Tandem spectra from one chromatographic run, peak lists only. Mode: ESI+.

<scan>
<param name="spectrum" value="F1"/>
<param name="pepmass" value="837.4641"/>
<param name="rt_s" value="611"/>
<peaks>
  <p Mz="631.5567" int="52"/>
  <p Mz="781.3975" int="157"/>
  <p Mz="835.4819" int="312"/>
  <p Mz="835.5864" int="57"/>
  <p Mz="837.4619" int="999"/>
</peaks>
</scan>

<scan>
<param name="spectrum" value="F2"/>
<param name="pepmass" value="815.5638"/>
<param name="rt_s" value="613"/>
<peaks>
  <p Mz="184.0731" int="118"/>
  <p Mz="207.9952" int="47"/>
  <p Mz="260.2384" int="24"/>
  <p Mz="261.2238" int="37"/>
  <p Mz="296.2566" int="23"/>
  <p Mz="605.5521" int="21"/>
  <p Mz="633.5173" int="40"/>
  <p Mz="634.5798" int="225"/>
  <p Mz="635.5262" int="21"/>
  <p Mz="635.5806" int="71"/>
  <p Mz="652.5889" int="77"/>
  <p Mz="653.5875" int="38"/>
  <p Mz="813.5432" int="33"/>
  <p Mz="815.5621" int="999"/>
</peaks>
</scan>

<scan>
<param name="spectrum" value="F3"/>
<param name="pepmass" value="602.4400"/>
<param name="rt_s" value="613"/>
<peaks>
  <p Mz="179.0009" int="46"/>
  <p Mz="194.9994" int="49"/>
  <p Mz="197.0127" int="119"/>
  <p Mz="213.0065" int="73"/>
  <p Mz="229.0020" int="52"/>
  <p Mz="247.0134" int="94"/>
  <p Mz="317.1805" int="55"/>
  <p Mz="319.1913" int="260"/>
  <p Mz="378.1850" int="48"/>
  <p Mz="488.3003" int="98"/>
  <p Mz="490.3140" int="144"/>
  <p Mz="491.3224" int="65"/>
  <p Mz="600.4276" int="185"/>
  <p Mz="602.4417" int="999"/>
</peaks>
</scan>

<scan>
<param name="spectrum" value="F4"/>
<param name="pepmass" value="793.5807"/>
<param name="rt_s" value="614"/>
<peaks>
  <p Mz="108.0843" int="122"/>
  <p Mz="115.0745" int="90"/>
  <p Mz="117.0905" int="132"/>
  <p Mz="137.1059" int="112"/>
  <p Mz="175.1328" int="114"/>
  <p Mz="233.1762" int="92"/>
  <p Mz="265.2528" int="80"/>
  <p Mz="339.2898" int="83"/>
  <p Mz="341.3051" int="81"/>
  <p Mz="352.2871" int="82"/>
  <p Mz="605.5519" int="999"/>
  <p Mz="606.5543" int="591"/>
  <p Mz="607.5601" int="119"/>
  <p Mz="608.5624" int="69"/>
</peaks>
</scan>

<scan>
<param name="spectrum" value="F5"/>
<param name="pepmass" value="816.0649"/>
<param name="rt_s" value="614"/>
<peaks>
  <p Mz="184.0730" int="103"/>
  <p Mz="207.9973" int="36"/>
  <p Mz="278.2450" int="25"/>
  <p Mz="296.2579" int="39"/>
  <p Mz="337.1066" int="40"/>
  <p Mz="340.3613" int="23"/>
  <p Mz="633.5128" int="73"/>
  <p Mz="634.5222" int="27"/>
  <p Mz="634.5774" int="161"/>
  <p Mz="635.5758" int="51"/>
  <p Mz="652.5883" int="51"/>
  <p Mz="813.5565" int="34"/>
  <p Mz="814.5492" int="208"/>
  <p Mz="816.0635" int="999"/>
</peaks>
</scan>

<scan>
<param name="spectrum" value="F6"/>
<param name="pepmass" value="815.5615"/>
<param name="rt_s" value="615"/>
<peaks>
  <p Mz="184.0722" int="176"/>
  <p Mz="207.9975" int="48"/>
  <p Mz="293.2156" int="30"/>
  <p Mz="341.3083" int="24"/>
  <p Mz="631.5627" int="25"/>
  <p Mz="633.5164" int="59"/>
  <p Mz="634.5035" int="26"/>
  <p Mz="634.5812" int="70"/>
  <p Mz="635.5342" int="26"/>
  <p Mz="635.5819" int="46"/>
  <p Mz="652.5909" int="38"/>
  <p Mz="813.5700" int="24"/>
  <p Mz="813.6548" int="24"/>
  <p Mz="815.5629" int="999"/>
</peaks>
</scan>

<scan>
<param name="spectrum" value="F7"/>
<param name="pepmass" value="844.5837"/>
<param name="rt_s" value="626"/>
<peaks>
  <p Mz="117.0912" int="19"/>
  <p Mz="184.0706" int="31"/>
  <p Mz="389.2400" int="18"/>
  <p Mz="657.5198" int="19"/>
  <p Mz="841.5794" int="24"/>
  <p Mz="844.5834" int="999"/>
</peaks>
</scan>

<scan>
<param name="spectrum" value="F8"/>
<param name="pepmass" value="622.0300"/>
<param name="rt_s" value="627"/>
<peaks>
  <p Mz="289.9440" int="7"/>
  <p Mz="331.9535" int="14"/>
  <p Mz="351.9618" int="10"/>
  <p Mz="393.9719" int="28"/>
  <p Mz="413.9779" int="20"/>
  <p Mz="415.9736" int="17"/>
  <p Mz="455.9882" int="24"/>
  <p Mz="457.9868" int="7"/>
  <p Mz="475.9936" int="29"/>
  <p Mz="477.9901" int="54"/>
  <p Mz="540.0068" int="120"/>
  <p Mz="541.0099" int="16"/>
  <p Mz="558.0172" int="46"/>
  <p Mz="622.0300" int="999"/>
</peaks>
</scan>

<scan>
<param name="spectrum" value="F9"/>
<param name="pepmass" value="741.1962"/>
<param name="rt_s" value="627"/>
<peaks>
  <p Mz="149.0445" int="237"/>
  <p Mz="167.0554" int="359"/>
  <p Mz="225.0425" int="227"/>
  <p Mz="239.0949" int="278"/>
  <p Mz="262.2536" int="129"/>
  <p Mz="299.0618" int="999"/>
  <p Mz="300.0624" int="268"/>
  <p Mz="301.0595" int="135"/>
  <p Mz="344.9758" int="147"/>
  <p Mz="355.0702" int="217"/>
  <p Mz="359.0284" int="598"/>
  <p Mz="360.0296" int="167"/>
  <p Mz="415.0378" int="230"/>
  <p Mz="429.0898" int="131"/>
</peaks>
</scan>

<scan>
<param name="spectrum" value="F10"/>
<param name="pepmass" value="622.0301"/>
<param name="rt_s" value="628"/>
<peaks>
  <p Mz="289.9424" int="7"/>
  <p Mz="331.9540" int="13"/>
  <p Mz="351.9606" int="9"/>
  <p Mz="353.9539" int="7"/>
  <p Mz="393.9713" int="26"/>
  <p Mz="413.9774" int="17"/>
  <p Mz="415.9720" int="16"/>
  <p Mz="455.9879" int="22"/>
  <p Mz="475.9944" int="26"/>
  <p Mz="477.9894" int="48"/>
  <p Mz="540.0068" int="112"/>
  <p Mz="541.0101" int="15"/>
  <p Mz="558.0173" int="42"/>
  <p Mz="622.0302" int="999"/>
</peaks>
</scan>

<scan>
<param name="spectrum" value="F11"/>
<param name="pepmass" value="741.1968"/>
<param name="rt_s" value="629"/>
<peaks>
  <p Mz="149.0451" int="225"/>
  <p Mz="167.0552" int="370"/>
  <p Mz="225.0425" int="240"/>
  <p Mz="239.0951" int="306"/>
  <p Mz="262.2533" int="714"/>
  <p Mz="299.0622" int="999"/>
  <p Mz="300.0627" int="267"/>
  <p Mz="344.9766" int="170"/>
  <p Mz="355.0701" int="147"/>
  <p Mz="359.0294" int="525"/>
  <p Mz="360.0291" int="147"/>
  <p Mz="415.0372" int="226"/>
  <p Mz="544.5094" int="198"/>
  <p Mz="562.5196" int="128"/>
</peaks>
</scan>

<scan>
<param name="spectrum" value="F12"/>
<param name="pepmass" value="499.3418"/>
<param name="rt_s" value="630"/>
<peaks>
  <p Mz="153.0031" int="47"/>
  <p Mz="155.0170" int="42"/>
  <p Mz="171.0117" int="129"/>
  <p Mz="223.1184" int="33"/>
  <p Mz="499.3410" int="999"/>
</peaks>
</scan>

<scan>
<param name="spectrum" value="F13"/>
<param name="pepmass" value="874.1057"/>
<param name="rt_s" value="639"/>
<peaks>
  <p Mz="184.0766" int="24"/>
  <p Mz="563.3828" int="25"/>
  <p Mz="621.4159" int="23"/>
  <p Mz="677.4473" int="23"/>
  <p Mz="871.5867" int="24"/>
  <p Mz="872.5960" int="136"/>
  <p Mz="874.1046" int="999"/>
</peaks>
</scan>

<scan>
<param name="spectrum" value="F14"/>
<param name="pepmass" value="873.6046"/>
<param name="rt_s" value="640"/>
<peaks>
  <p Mz="872.5934" int="84"/>
  <p Mz="873.1011" int="46"/>
  <p Mz="873.6025" int="999"/>
</peaks>
</scan>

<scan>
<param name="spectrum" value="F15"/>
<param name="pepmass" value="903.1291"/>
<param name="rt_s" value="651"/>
<peaks>
  <p Mz="605.5502" int="31"/>
  <p Mz="901.6199" int="77"/>
  <p Mz="903.1275" int="999"/>
</peaks>
</scan>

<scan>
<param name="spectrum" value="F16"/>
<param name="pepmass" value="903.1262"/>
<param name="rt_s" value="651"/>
<peaks>
  <p Mz="215.1394" int="36"/>
  <p Mz="605.5464" int="43"/>
  <p Mz="901.6125" int="92"/>
  <p Mz="903.1265" int="999"/>
</peaks>
</scan>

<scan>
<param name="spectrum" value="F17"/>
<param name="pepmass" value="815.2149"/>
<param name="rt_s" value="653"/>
<peaks>
  <p Mz="149.0440" int="197"/>
  <p Mz="167.0549" int="257"/>
  <p Mz="225.0425" int="259"/>
  <p Mz="239.0947" int="556"/>
  <p Mz="285.0100" int="279"/>
  <p Mz="299.0616" int="786"/>
  <p Mz="300.0619" int="216"/>
  <p Mz="301.0591" int="138"/>
  <p Mz="355.0699" int="999"/>
  <p Mz="356.0711" int="339"/>
  <p Mz="357.0690" int="201"/>
  <p Mz="359.0297" int="344"/>
  <p Mz="360.0299" int="121"/>
  <p Mz="415.0352" int="203"/>
</peaks>
</scan>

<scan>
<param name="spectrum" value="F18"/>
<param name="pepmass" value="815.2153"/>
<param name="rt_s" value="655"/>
<peaks>
  <p Mz="149.0443" int="203"/>
  <p Mz="167.0553" int="315"/>
  <p Mz="225.0427" int="262"/>
  <p Mz="239.0949" int="545"/>
  <p Mz="240.0963" int="121"/>
  <p Mz="285.0100" int="349"/>
  <p Mz="299.0617" int="810"/>
  <p Mz="300.0623" int="215"/>
  <p Mz="301.0599" int="129"/>
  <p Mz="355.0704" int="999"/>
  <p Mz="356.0705" int="389"/>
  <p Mz="357.0685" int="198"/>
  <p Mz="359.0280" int="337"/>
  <p Mz="415.0385" int="211"/>
</peaks>
</scan>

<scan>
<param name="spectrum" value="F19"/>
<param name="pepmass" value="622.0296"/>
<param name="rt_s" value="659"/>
<peaks>
  <p Mz="289.9438" int="7"/>
  <p Mz="331.9546" int="12"/>
  <p Mz="351.9606" int="10"/>
  <p Mz="393.9708" int="23"/>
  <p Mz="413.9769" int="16"/>
  <p Mz="415.9731" int="19"/>
  <p Mz="455.9885" int="21"/>
  <p Mz="457.9844" int="7"/>
  <p Mz="475.9939" int="27"/>
  <p Mz="477.9896" int="48"/>
  <p Mz="540.0065" int="113"/>
  <p Mz="541.0103" int="13"/>
  <p Mz="558.0172" int="44"/>
  <p Mz="622.0299" int="999"/>
</peaks>
</scan>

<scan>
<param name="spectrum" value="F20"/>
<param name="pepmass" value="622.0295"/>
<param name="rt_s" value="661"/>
<peaks>
  <p Mz="289.9420" int="8"/>
  <p Mz="331.9534" int="14"/>
  <p Mz="351.9591" int="9"/>
  <p Mz="393.9700" int="27"/>
  <p Mz="413.9771" int="18"/>
  <p Mz="415.9727" int="19"/>
  <p Mz="455.9878" int="25"/>
  <p Mz="457.9835" int="9"/>
  <p Mz="475.9935" int="29"/>
  <p Mz="477.9898" int="49"/>
  <p Mz="540.0070" int="122"/>
  <p Mz="541.0106" int="17"/>
  <p Mz="558.0178" int="48"/>
  <p Mz="622.0297" int="999"/>
</peaks>
</scan>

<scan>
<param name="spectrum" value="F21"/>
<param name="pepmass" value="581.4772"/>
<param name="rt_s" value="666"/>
<peaks>
  <p Mz="250.2555" int="43"/>
  <p Mz="262.2531" int="182"/>
  <p Mz="263.2577" int="57"/>
  <p Mz="280.2639" int="65"/>
  <p Mz="310.3058" int="86"/>
  <p Mz="411.3588" int="62"/>
  <p Mz="558.0070" int="45"/>
  <p Mz="581.4779" int="999"/>
</peaks>
</scan>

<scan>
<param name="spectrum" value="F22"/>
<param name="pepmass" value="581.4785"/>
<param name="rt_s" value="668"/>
<peaks>
  <p Mz="95.0863" int="37"/>
  <p Mz="250.2560" int="60"/>
  <p Mz="262.2533" int="377"/>
  <p Mz="263.2610" int="76"/>
  <p Mz="280.2643" int="117"/>
  <p Mz="282.2797" int="42"/>
  <p Mz="310.3099" int="50"/>
  <p Mz="474.3133" int="84"/>
  <p Mz="530.3759" int="60"/>
  <p Mz="558.0094" int="81"/>
  <p Mz="579.3522" int="50"/>
  <p Mz="581.4775" int="999"/>
</peaks>
</scan>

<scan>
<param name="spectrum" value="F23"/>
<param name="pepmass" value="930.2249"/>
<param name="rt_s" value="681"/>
<peaks>
  <p Mz="223.0637" int="107"/>
  <p Mz="225.0419" int="71"/>
  <p Mz="299.0632" int="105"/>
  <p Mz="355.0743" int="129"/>
  <p Mz="356.0688" int="212"/>
  <p Mz="357.0670" int="135"/>
  <p Mz="359.0321" int="85"/>
  <p Mz="361.0235" int="77"/>
  <p Mz="371.1005" int="93"/>
  <p Mz="373.0994" int="109"/>
  <p Mz="374.0982" int="66"/>
  <p Mz="431.0903" int="77"/>
  <p Mz="432.0874" int="92"/>
  <p Mz="930.2302" int="999"/>
</peaks>
</scan>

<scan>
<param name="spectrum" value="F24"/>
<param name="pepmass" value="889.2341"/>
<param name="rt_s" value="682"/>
<peaks>
  <p Mz="149.0450" int="236"/>
  <p Mz="167.0547" int="364"/>
  <p Mz="225.0426" int="395"/>
  <p Mz="239.0953" int="795"/>
  <p Mz="285.0087" int="320"/>
  <p Mz="299.0621" int="673"/>
  <p Mz="355.0709" int="897"/>
  <p Mz="356.0701" int="350"/>
  <p Mz="357.0676" int="197"/>
  <p Mz="359.0293" int="999"/>
  <p Mz="360.0290" int="312"/>
  <p Mz="361.0285" int="172"/>
  <p Mz="429.0894" int="506"/>
  <p Mz="430.0922" int="195"/>
</peaks>
</scan>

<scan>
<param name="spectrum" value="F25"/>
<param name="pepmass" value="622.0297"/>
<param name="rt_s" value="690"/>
<peaks>
  <p Mz="289.9436" int="7"/>
  <p Mz="331.9539" int="13"/>
  <p Mz="351.9606" int="10"/>
  <p Mz="393.9713" int="26"/>
  <p Mz="413.9766" int="17"/>
  <p Mz="415.9730" int="17"/>
  <p Mz="455.9874" int="23"/>
  <p Mz="457.9846" int="8"/>
  <p Mz="475.9930" int="27"/>
  <p Mz="477.9892" int="45"/>
  <p Mz="540.0063" int="115"/>
  <p Mz="541.0092" int="14"/>
  <p Mz="558.0164" int="40"/>
  <p Mz="622.0291" int="999"/>
</peaks>
</scan>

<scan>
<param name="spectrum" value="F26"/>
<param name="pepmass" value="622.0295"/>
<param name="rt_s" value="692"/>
<peaks>
  <p Mz="289.9430" int="8"/>
  <p Mz="331.9533" int="14"/>
  <p Mz="351.9613" int="10"/>
  <p Mz="393.9699" int="27"/>
  <p Mz="413.9787" int="19"/>
  <p Mz="415.9723" int="17"/>
  <p Mz="455.9868" int="23"/>
  <p Mz="457.9837" int="8"/>
  <p Mz="475.9940" int="27"/>
  <p Mz="477.9892" int="41"/>
  <p Mz="540.0062" int="115"/>
  <p Mz="541.0090" int="16"/>
  <p Mz="558.0178" int="43"/>
  <p Mz="622.0293" int="999"/>
</peaks>
</scan>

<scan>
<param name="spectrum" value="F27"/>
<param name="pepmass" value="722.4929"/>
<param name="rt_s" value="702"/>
<peaks>
  <p Mz="439.2040" int="121"/>
  <p Mz="495.2670" int="747"/>
  <p Mz="496.2703" int="249"/>
  <p Mz="497.2726" int="39"/>
  <p Mz="551.3301" int="999"/>
  <p Mz="552.3313" int="369"/>
  <p Mz="553.3347" int="78"/>
  <p Mz="607.3926" int="938"/>
  <p Mz="608.3951" int="401"/>
  <p Mz="609.3978" int="86"/>
  <p Mz="663.4540" int="723"/>
  <p Mz="664.4583" int="343"/>
  <p Mz="665.4619" int="87"/>
  <p Mz="685.4379" int="44"/>
</peaks>
</scan>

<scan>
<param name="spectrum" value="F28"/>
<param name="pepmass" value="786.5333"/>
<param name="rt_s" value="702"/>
<peaks>
  <p Mz="123.0888" int="86"/>
  <p Mz="124.0861" int="999"/>
  <p Mz="125.0869" int="126"/>
  <p Mz="126.0661" int="66"/>
  <p Mz="439.2057" int="71"/>
  <p Mz="495.2683" int="418"/>
  <p Mz="496.2635" int="103"/>
  <p Mz="551.3298" int="789"/>
  <p Mz="552.3333" int="247"/>
  <p Mz="607.3896" int="702"/>
  <p Mz="608.3924" int="198"/>
  <p Mz="609.4059" int="73"/>
  <p Mz="663.4548" int="584"/>
  <p Mz="664.4544" int="366"/>
</peaks>
</scan>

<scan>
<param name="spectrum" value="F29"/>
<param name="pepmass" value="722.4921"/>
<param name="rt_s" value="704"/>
<peaks>
  <p Mz="439.2039" int="150"/>
  <p Mz="440.2079" int="45"/>
  <p Mz="495.2668" int="831"/>
  <p Mz="496.2696" int="261"/>
  <p Mz="551.3297" int="999"/>
  <p Mz="552.3326" int="377"/>
  <p Mz="553.3356" int="73"/>
  <p Mz="607.3920" int="893"/>
  <p Mz="608.3958" int="370"/>
  <p Mz="609.3996" int="84"/>
  <p Mz="663.4548" int="523"/>
  <p Mz="664.4579" int="271"/>
  <p Mz="665.4601" int="57"/>
  <p Mz="685.4354" int="46"/>
</peaks>
</scan>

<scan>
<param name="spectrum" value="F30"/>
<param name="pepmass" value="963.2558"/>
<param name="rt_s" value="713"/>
<peaks>
  <p Mz="149.0442" int="153"/>
  <p Mz="167.0539" int="356"/>
  <p Mz="225.0429" int="305"/>
  <p Mz="239.0954" int="553"/>
  <p Mz="299.0622" int="999"/>
  <p Mz="300.0621" int="250"/>
  <p Mz="355.0691" int="539"/>
  <p Mz="356.0713" int="185"/>
  <p Mz="359.0285" int="684"/>
  <p Mz="360.0307" int="177"/>
  <p Mz="361.0267" int="139"/>
  <p Mz="415.0358" int="236"/>
  <p Mz="429.0878" int="389"/>
  <p Mz="503.1104" int="132"/>
</peaks>
</scan>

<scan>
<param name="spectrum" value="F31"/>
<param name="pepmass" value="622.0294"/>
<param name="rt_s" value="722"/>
<peaks>
  <p Mz="289.9413" int="8"/>
  <p Mz="331.9538" int="15"/>
  <p Mz="351.9593" int="10"/>
  <p Mz="393.9713" int="28"/>
  <p Mz="413.9778" int="18"/>
  <p Mz="415.9724" int="17"/>
  <p Mz="455.9871" int="26"/>
  <p Mz="457.9846" int="7"/>
  <p Mz="475.9944" int="29"/>
  <p Mz="477.9896" int="49"/>
  <p Mz="540.0061" int="128"/>
  <p Mz="541.0091" int="15"/>
  <p Mz="558.0170" int="47"/>
  <p Mz="622.0298" int="999"/>
</peaks>
</scan>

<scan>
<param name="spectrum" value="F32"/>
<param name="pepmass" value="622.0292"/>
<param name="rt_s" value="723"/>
<peaks>
  <p Mz="289.9424" int="8"/>
  <p Mz="331.9527" int="14"/>
  <p Mz="351.9605" int="10"/>
  <p Mz="393.9696" int="28"/>
  <p Mz="413.9755" int="15"/>
  <p Mz="415.9734" int="16"/>
  <p Mz="455.9885" int="25"/>
  <p Mz="457.9834" int="9"/>
  <p Mz="475.9938" int="29"/>
  <p Mz="477.9899" int="48"/>
  <p Mz="540.0063" int="121"/>
  <p Mz="541.0091" int="14"/>
  <p Mz="558.0168" int="45"/>
  <p Mz="622.0297" int="999"/>
</peaks>
</scan>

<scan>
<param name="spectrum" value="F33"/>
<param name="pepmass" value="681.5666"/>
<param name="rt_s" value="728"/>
<peaks>
  <p Mz="309.2781" int="83"/>
  <p Mz="359.0256" int="87"/>
  <p Mz="398.3845" int="36"/>
  <p Mz="429.0854" int="44"/>
  <p Mz="679.5383" int="36"/>
  <p Mz="681.5657" int="999"/>
</peaks>
</scan>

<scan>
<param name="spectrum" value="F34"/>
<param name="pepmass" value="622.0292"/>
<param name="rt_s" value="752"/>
<peaks>
  <p Mz="289.9426" int="8"/>
  <p Mz="331.9529" int="14"/>
  <p Mz="351.9592" int="10"/>
  <p Mz="393.9692" int="25"/>
  <p Mz="413.9785" int="16"/>
  <p Mz="415.9710" int="16"/>
  <p Mz="455.9865" int="24"/>
  <p Mz="475.9935" int="28"/>
  <p Mz="477.9903" int="43"/>
  <p Mz="540.0067" int="113"/>
  <p Mz="541.0076" int="12"/>
  <p Mz="558.0175" int="44"/>
  <p Mz="619.5262" int="11"/>
  <p Mz="622.0292" int="999"/>
</peaks>
</scan>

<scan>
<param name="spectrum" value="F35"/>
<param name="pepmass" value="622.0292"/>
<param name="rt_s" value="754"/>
<peaks>
  <p Mz="331.9530" int="13"/>
  <p Mz="351.9599" int="9"/>
  <p Mz="393.9696" int="23"/>
  <p Mz="413.9762" int="17"/>
  <p Mz="415.9727" int="15"/>
  <p Mz="455.9884" int="22"/>
  <p Mz="457.9830" int="9"/>
  <p Mz="475.9932" int="24"/>
  <p Mz="477.9898" int="40"/>
  <p Mz="540.0063" int="119"/>
  <p Mz="541.0082" int="15"/>
  <p Mz="558.0158" int="41"/>
  <p Mz="619.5294" int="12"/>
  <p Mz="622.0292" int="999"/>
</peaks>
</scan>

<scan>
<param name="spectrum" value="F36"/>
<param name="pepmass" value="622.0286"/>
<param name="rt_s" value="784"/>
<peaks>
  <p Mz="289.9431" int="8"/>
  <p Mz="331.9522" int="10"/>
  <p Mz="351.9600" int="9"/>
  <p Mz="393.9711" int="27"/>
  <p Mz="413.9760" int="16"/>
  <p Mz="415.9719" int="19"/>
  <p Mz="455.9875" int="22"/>
  <p Mz="457.9824" int="7"/>
  <p Mz="475.9932" int="26"/>
  <p Mz="477.9898" int="51"/>
  <p Mz="540.0062" int="112"/>
  <p Mz="541.0109" int="15"/>
  <p Mz="558.0157" int="42"/>
  <p Mz="622.0289" int="999"/>
</peaks>
</scan>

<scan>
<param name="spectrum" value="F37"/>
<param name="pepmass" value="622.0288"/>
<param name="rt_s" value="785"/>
<peaks>
  <p Mz="289.9420" int="9"/>
  <p Mz="331.9536" int="15"/>
  <p Mz="351.9604" int="11"/>
  <p Mz="393.9698" int="24"/>
  <p Mz="413.9770" int="19"/>
  <p Mz="415.9709" int="18"/>
  <p Mz="455.9873" int="25"/>
  <p Mz="475.9935" int="30"/>
  <p Mz="477.9879" int="42"/>
  <p Mz="478.9867" int="8"/>
  <p Mz="540.0054" int="126"/>
  <p Mz="541.0063" int="15"/>
  <p Mz="558.0167" int="40"/>
  <p Mz="622.0288" int="999"/>
</peaks>
</scan>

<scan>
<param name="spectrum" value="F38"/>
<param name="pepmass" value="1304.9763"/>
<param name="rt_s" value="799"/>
<peaks>
  <p Mz="622.0263" int="39"/>
  <p Mz="683.9598" int="27"/>
  <p Mz="701.9610" int="999"/>
  <p Mz="702.9641" int="169"/>
  <p Mz="703.9587" int="436"/>
  <p Mz="704.9641" int="79"/>
  <p Mz="705.9608" int="22"/>
  <p Mz="711.9534" int="37"/>
  <p Mz="712.9525" int="22"/>
  <p Mz="713.9575" int="21"/>
  <p Mz="1304.9697" int="141"/>
</peaks>
</scan>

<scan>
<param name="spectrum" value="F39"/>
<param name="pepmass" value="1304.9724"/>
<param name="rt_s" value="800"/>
<peaks>
  <p Mz="622.0326" int="44"/>
  <p Mz="681.9592" int="40"/>
  <p Mz="701.9601" int="999"/>
  <p Mz="702.9641" int="195"/>
  <p Mz="703.9611" int="471"/>
  <p Mz="704.9552" int="41"/>
  <p Mz="705.9779" int="21"/>
  <p Mz="711.9520" int="47"/>
  <p Mz="1304.9751" int="120"/>
</peaks>
</scan>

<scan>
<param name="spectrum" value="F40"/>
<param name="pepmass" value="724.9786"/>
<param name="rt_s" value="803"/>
<peaks>
  <p Mz="602.0292" int="126"/>
  <p Mz="622.0309" int="58"/>
  <p Mz="681.9528" int="125"/>
  <p Mz="701.9622" int="999"/>
  <p Mz="702.9691" int="172"/>
  <p Mz="703.9616" int="429"/>
  <p Mz="704.9623" int="93"/>
  <p Mz="705.9827" int="48"/>
  <p Mz="724.9766" int="78"/>
</peaks>
</scan>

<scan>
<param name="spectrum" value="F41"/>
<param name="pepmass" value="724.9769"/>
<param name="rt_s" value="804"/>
<peaks>
  <p Mz="582.0161" int="84"/>
  <p Mz="602.0215" int="132"/>
  <p Mz="622.0289" int="60"/>
  <p Mz="644.0036" int="57"/>
  <p Mz="681.9589" int="159"/>
  <p Mz="683.9473" int="62"/>
  <p Mz="701.9613" int="999"/>
  <p Mz="702.9653" int="206"/>
  <p Mz="703.9567" int="611"/>
  <p Mz="705.9696" int="55"/>
  <p Mz="711.9692" int="51"/>
  <p Mz="724.9828" int="90"/>
</peaks>
</scan>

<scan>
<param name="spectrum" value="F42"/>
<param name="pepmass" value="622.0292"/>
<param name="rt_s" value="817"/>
<peaks>
  <p Mz="331.9527" int="12"/>
  <p Mz="351.9604" int="10"/>
  <p Mz="353.9557" int="6"/>
  <p Mz="393.9712" int="27"/>
  <p Mz="413.9774" int="18"/>
  <p Mz="415.9724" int="18"/>
  <p Mz="455.9874" int="22"/>
  <p Mz="457.9828" int="7"/>
  <p Mz="475.9928" int="27"/>
  <p Mz="477.9892" int="49"/>
  <p Mz="540.0060" int="121"/>
  <p Mz="541.0092" int="16"/>
  <p Mz="558.0170" int="42"/>
  <p Mz="622.0289" int="999"/>
</peaks>
</scan>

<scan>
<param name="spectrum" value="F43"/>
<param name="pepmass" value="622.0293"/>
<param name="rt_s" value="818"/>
<peaks>
  <p Mz="289.9427" int="9"/>
  <p Mz="331.9535" int="13"/>
  <p Mz="351.9615" int="11"/>
  <p Mz="393.9707" int="28"/>
  <p Mz="413.9762" int="18"/>
  <p Mz="415.9721" int="17"/>
  <p Mz="455.9882" int="23"/>
  <p Mz="457.9821" int="7"/>
  <p Mz="475.9929" int="31"/>
  <p Mz="477.9899" int="48"/>
  <p Mz="540.0062" int="116"/>
  <p Mz="541.0089" int="14"/>
  <p Mz="558.0171" int="46"/>
  <p Mz="622.0291" int="999"/>
</peaks>
</scan>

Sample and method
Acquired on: maXis
Study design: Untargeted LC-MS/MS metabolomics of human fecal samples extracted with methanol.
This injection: run type: blank; method: C18 RP-UHPLC, positive mode, maXis Impact
Dataset: DDW fecal samples
